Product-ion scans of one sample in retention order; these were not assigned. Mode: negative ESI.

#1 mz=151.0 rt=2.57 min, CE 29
ion 85.0: 2 | ion 88.8: 4 | ion 98.7: 6 | ion 99.8: 15 | ion 100.8: 5 | ion 107.0: 8 | ion 107.9: 4 | ion 112.9: 2 |
ion 118.6: 10 | ion 121.8: 16 | ion 122.8: 1 | ion 123.8: 1 | ion 130.1: 3 | ion 131.0: 9 | ion 132.0: 4 | ion 132.9: 31 |
ion 135.9: 5 | ion 151.0: 100

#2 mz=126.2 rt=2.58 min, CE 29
ion 125.2: 19 | ion 126.0: 100

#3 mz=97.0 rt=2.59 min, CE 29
ion 52.7: 3 | ion 96.7: 100

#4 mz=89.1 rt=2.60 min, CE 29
ion 87.9: 17 | ion 88.9: 100

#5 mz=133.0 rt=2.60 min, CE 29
ion 114.9: 1 | ion 132.9: 100

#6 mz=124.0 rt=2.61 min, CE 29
ion 61.7: 100 | ion 79.2: 14 | ion 79.8: 51 | ion 91.8: 3 | ion 103.9: 5 | ion 105.0: 10 | ion 123.9: 36

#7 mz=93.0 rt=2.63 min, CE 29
ion 74.0: 1 | ion 92.7: 100

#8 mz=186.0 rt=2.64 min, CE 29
ion 90.7: 20 | ion 91.8: 30 | ion 92.8: 21 | ion 115.8: 16 | ion 116.8: 13 | ion 122.0: 18 | ion 123.0: 17 | ion 123.9: 32 |
ion 125.0: 21 | ion 141.0: 19 | ion 145.9: 19 | ion 147.0: 38 | ion 148.0: 31 | ion 148.9: 12 | ion 154.9: 12 | ion 166.0: 46 |
ion 167.0: 100 | ion 168.0: 50

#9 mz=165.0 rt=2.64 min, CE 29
ion 73.7: 16 | ion 74.8: 16 | ion 88.8: 8 | ion 92.8: 10 | ion 100.8: 15 | ion 101.9: 16 | ion 102.8: 12 | ion 118.9: 7 |
ion 119.8: 7 | ion 120.9: 22 | ion 131.9: 9 | ion 133.0: 20 | ion 136.1: 15 | ion 136.8: 57 | ion 147.0: 100 | ion 148.0: 9 |
ion 148.9: 37 | ion 164.9: 24

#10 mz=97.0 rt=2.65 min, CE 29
ion 52.7: 2 | ion 96.8: 100

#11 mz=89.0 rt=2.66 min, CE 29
ion 74.9: 1 | ion 88.7: 100

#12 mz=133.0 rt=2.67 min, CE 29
ion 114.8: 2 | ion 132.9: 100

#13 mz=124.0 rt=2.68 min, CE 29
ion 61.6: 100 | ion 78.9: 20 | ion 79.8: 56 | ion 90.8: 3 | ion 91.8: 4 | ion 103.8: 7 | ion 104.9: 14 | ion 123.8: 25

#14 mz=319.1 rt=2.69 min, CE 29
ion 137.9: 100 | ion 182.0: 35 | ion 182.9: 8 | ion 184.0: 72 | ion 257.0: 6 | ion 275.1: 9 | ion 301.1: 8

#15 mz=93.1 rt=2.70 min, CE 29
ion 91.8: 6 | ion 92.9: 100

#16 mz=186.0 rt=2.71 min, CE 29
ion 90.8: 19 | ion 91.7: 22 | ion 92.8: 26 | ion 116.8: 17 | ion 121.9: 14 | ion 123.0: 21 | ion 123.9: 35 | ion 124.9: 40 |
ion 134.8: 14 | ion 140.8: 29 | ion 145.9: 15 | ion 146.9: 39 | ion 148.0: 40 | ion 154.9: 12 | ion 165.3: 13 | ion 166.0: 52 |
ion 167.0: 100 | ion 168.0: 53

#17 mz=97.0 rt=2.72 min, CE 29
ion 52.7: 3 | ion 96.6: 100

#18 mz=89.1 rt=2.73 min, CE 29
ion 87.9: 23 | ion 88.7: 100

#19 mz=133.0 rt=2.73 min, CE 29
ion 115.0: 1 | ion 133.0: 100

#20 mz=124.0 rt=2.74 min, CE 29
ion 61.7: 100 | ion 79.0: 13 | ion 79.7: 71 | ion 91.8: 4 | ion 103.9: 6 | ion 104.9: 10 | ion 105.9: 3 | ion 123.9: 28

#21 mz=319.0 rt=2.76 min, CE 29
ion 122.8: 3 | ion 137.8: 100 | ion 139.0: 4 | ion 181.9: 40 | ion 182.9: 7 | ion 183.9: 71 | ion 257.2: 4 | ion 275.1: 10 |
ion 301.0: 8

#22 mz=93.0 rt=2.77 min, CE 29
ion 91.8: 10 | ion 92.9: 100

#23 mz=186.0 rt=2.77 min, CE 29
ion 90.8: 11 | ion 91.8: 18 | ion 92.8: 19 | ion 115.9: 13 | ion 116.9: 13 | ion 121.9: 12 | ion 122.9: 15 | ion 123.9: 28 |
ion 124.8: 25 | ion 141.0: 24 | ion 145.9: 10 | ion 146.9: 41 | ion 147.9: 48 | ion 149.0: 10 | ion 165.9: 25 | ion 167.0: 100 |
ion 168.0: 39 | ion 186.3: 11

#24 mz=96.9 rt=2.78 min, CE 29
ion 52.6: 3 | ion 96.7: 100

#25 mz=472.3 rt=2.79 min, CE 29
ion 228.2: 3 | ion 326.1: 11 | ion 454.3: 100

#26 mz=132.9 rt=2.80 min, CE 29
ion 114.9: 2 | ion 132.9: 100

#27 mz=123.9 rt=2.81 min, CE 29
ion 61.8: 100 | ion 79.7: 79 | ion 103.9: 4 | ion 104.8: 12 | ion 124.0: 30

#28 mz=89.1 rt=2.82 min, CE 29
ion 76.0: 1 | ion 88.7: 100

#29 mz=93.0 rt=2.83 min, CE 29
ion 91.8: 13 | ion 92.8: 100

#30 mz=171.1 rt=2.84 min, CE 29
ion 124.9: 4 | ion 125.9: 1 | ion 126.9: 9 | ion 152.0: 3 | ion 152.9: 16 | ion 154.0: 14 | ion 171.0: 100

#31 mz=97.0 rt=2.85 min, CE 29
ion 52.7: 2 | ion 96.6: 100

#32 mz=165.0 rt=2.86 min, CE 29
ion 59.6: 13 | ion 73.8: 13 | ion 74.8: 20 | ion 86.8: 11 | ion 92.9: 17 | ion 100.9: 19 | ion 101.7: 16 | ion 118.9: 9 |
ion 119.8: 10 | ion 120.9: 25 | ion 132.0: 13 | ion 132.9: 28 | ion 135.7: 22 | ion 137.0: 51 | ion 146.9: 100 | ion 147.8: 14 |
ion 148.9: 40 | ion 165.0: 29

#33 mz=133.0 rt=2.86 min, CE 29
ion 114.8: 2 | ion 132.9: 100

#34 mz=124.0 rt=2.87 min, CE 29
ion 59.6: 4 | ion 61.7: 100 | ion 79.5: 75 | ion 103.9: 3 | ion 104.8: 14 | ion 123.9: 30

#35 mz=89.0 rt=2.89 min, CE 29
ion 59.0: 1 | ion 88.8: 100

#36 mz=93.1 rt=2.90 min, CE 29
ion 72.9: 1 | ion 92.8: 100

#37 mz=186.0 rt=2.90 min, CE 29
ion 90.8: 20 | ion 91.9: 22 | ion 92.9: 20 | ion 115.9: 14 | ion 117.0: 15 | ion 122.8: 12 | ion 123.9: 31 | ion 124.9: 29 |
ion 141.0: 29 | ion 142.1: 11 | ion 146.0: 11 | ion 147.0: 39 | ion 147.9: 33 | ion 155.0: 16 | ion 166.0: 31 | ion 166.9: 100 |
ion 167.9: 33 | ion 169.0: 9

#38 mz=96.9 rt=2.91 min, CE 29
ion 52.6: 4 | ion 96.7: 100

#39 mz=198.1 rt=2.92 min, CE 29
ion 180.9: 100 | ion 198.0: 3

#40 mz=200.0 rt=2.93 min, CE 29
ion 181.9: 31 | ion 182.9: 100 | ion 199.9: 3

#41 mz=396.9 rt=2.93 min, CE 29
ion 198.0: 100

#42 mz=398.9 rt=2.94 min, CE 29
ion 197.9: 100 | ion 198.8: 47 | ion 199.8: 55

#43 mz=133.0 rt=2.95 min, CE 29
ion 114.8: 2 | ion 132.8: 100

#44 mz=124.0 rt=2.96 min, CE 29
ion 59.7: 6 | ion 61.8: 100 | ion 79.6: 78 | ion 91.7: 9 | ion 104.0: 7 | ion 104.9: 24 | ion 105.8: 4 | ion 123.9: 52

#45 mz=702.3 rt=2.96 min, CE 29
ion 487.4: 29 | ion 488.5: 4 | ion 517.4: 3 | ion 519.3: 40 | ion 520.3: 7 | ion 582.5: 4 | ion 608.4: 5 | ion 626.3: 71 |
ion 627.4: 14 | ion 640.4: 6 | ion 658.4: 5 | ion 670.3: 100 | ion 671.3: 22 | ion 684.4: 34 | ion 685.5: 7

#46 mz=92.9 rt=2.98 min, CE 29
ion 90.1: 1 | ion 92.8: 100

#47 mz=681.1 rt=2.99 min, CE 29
ion 357.2: 9 | ion 519.1: 100

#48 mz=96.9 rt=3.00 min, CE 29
ion 52.7: 3 | ion 96.7: 100

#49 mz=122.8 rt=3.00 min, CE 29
ion 58.9: 3 | ion 59.7: 5 | ion 77.8: 8 | ion 93.8: 3 | ion 103.8: 3 | ion 104.9: 4 | ion 122.8: 100

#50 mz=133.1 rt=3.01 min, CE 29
ion 114.9: 2 | ion 132.9: 100

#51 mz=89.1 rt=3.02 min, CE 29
ion 59.0: 100 | ion 71.1: 85

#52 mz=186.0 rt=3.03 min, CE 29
ion 90.8: 14 | ion 91.8: 21 | ion 92.8: 13 | ion 115.9: 11 | ion 116.9: 12 | ion 121.9: 17 | ion 122.9: 13 | ion 123.8: 32 |
ion 125.0: 30 | ion 141.0: 22 | ion 145.9: 10 | ion 146.9: 42 | ion 148.0: 40 | ion 149.0: 11 | ion 155.0: 12 | ion 165.7: 31 |
ion 166.9: 100 | ion 167.8: 44

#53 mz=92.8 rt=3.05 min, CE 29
ion 90.0: 1 | ion 92.8: 100

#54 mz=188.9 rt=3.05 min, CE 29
ion 144.8: 100

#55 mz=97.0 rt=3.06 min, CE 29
ion 52.6: 3 | ion 96.6: 100

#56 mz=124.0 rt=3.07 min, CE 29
ion 61.7: 100 | ion 79.5: 85 | ion 103.9: 7 | ion 104.8: 16 | ion 105.9: 5 | ion 123.8: 47

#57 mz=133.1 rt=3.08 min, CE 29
ion 114.8: 2 | ion 132.9: 100

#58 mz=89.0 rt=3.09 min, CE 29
ion 76.0: 1 | ion 88.7: 100

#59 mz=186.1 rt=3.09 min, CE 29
ion 90.8: 14 | ion 91.8: 22 | ion 92.9: 18 | ion 115.8: 16 | ion 116.9: 12 | ion 121.9: 24 | ion 122.8: 12 | ion 123.9: 52 |
ion 125.0: 36 | ion 141.0: 27 | ion 146.0: 14 | ion 147.0: 45 | ion 148.0: 48 | ion 148.9: 12 | ion 154.9: 9 | ion 166.0: 34 |
ion 167.0: 100 | ion 168.0: 47

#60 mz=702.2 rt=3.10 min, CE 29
ion 487.2: 30 | ion 488.3: 5 | ion 517.3: 3 | ion 519.3: 28 | ion 520.2: 5 | ion 608.4: 3 | ion 626.3: 100 | ion 627.3: 14 |
ion 640.3: 4 | ion 658.4: 5 | ion 670.3: 87 | ion 671.3: 17 | ion 684.3: 35 | ion 685.3: 7

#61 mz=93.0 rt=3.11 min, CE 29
ion 91.9: 14 | ion 92.8: 100

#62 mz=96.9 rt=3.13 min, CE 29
ion 52.7: 4 | ion 96.8: 100

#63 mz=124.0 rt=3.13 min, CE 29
ion 59.8: 3 | ion 61.6: 100 | ion 79.5: 70 | ion 103.8: 6 | ion 104.8: 9 | ion 123.8: 35

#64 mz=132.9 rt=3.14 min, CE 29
ion 114.7: 2 | ion 132.9: 100

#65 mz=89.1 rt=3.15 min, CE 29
ion 59.0: 1 | ion 88.7: 100

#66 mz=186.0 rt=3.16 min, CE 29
ion 90.8: 17 | ion 91.8: 27 | ion 92.9: 21 | ion 115.9: 12 | ion 116.9: 11 | ion 121.7: 13 | ion 122.7: 13 | ion 123.8: 40 |
ion 124.8: 30 | ion 134.9: 11 | ion 140.9: 26 | ion 145.9: 15 | ion 146.8: 42 | ion 147.9: 41 | ion 149.0: 11 | ion 165.9: 40 |
ion 166.8: 100 | ion 168.0: 50

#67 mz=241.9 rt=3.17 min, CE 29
ion 224.9: 100

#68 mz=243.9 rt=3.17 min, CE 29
ion 226.1: 18 | ion 226.9: 100 | ion 227.8: 4

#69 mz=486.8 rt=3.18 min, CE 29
ion 225.0: 5 | ion 227.1: 4 | ion 241.9: 100 | ion 243.1: 14 | ion 244.0: 84

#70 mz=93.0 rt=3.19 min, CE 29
ion 62.0: 1 | ion 92.7: 100

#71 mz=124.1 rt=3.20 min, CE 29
ion 61.7: 100 | ion 78.4: 4 | ion 79.2: 15 | ion 79.8: 75 | ion 103.8: 8 | ion 104.9: 14 | ion 123.8: 62

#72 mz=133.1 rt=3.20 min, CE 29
ion 114.9: 2 | ion 132.8: 100

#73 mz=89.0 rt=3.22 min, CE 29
ion 58.9: 1 | ion 75.9: 1 | ion 88.7: 100

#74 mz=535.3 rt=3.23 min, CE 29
ion 503.2: 100 | ion 504.3: 22 | ion 517.3: 8

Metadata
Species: Nicotiana tabacum
Material: leaf
Strain: White Burley
Method: LC-MS negative ion mode, Thermo LTQ
Dataset: M-CMV infected Nicotiana tabacum
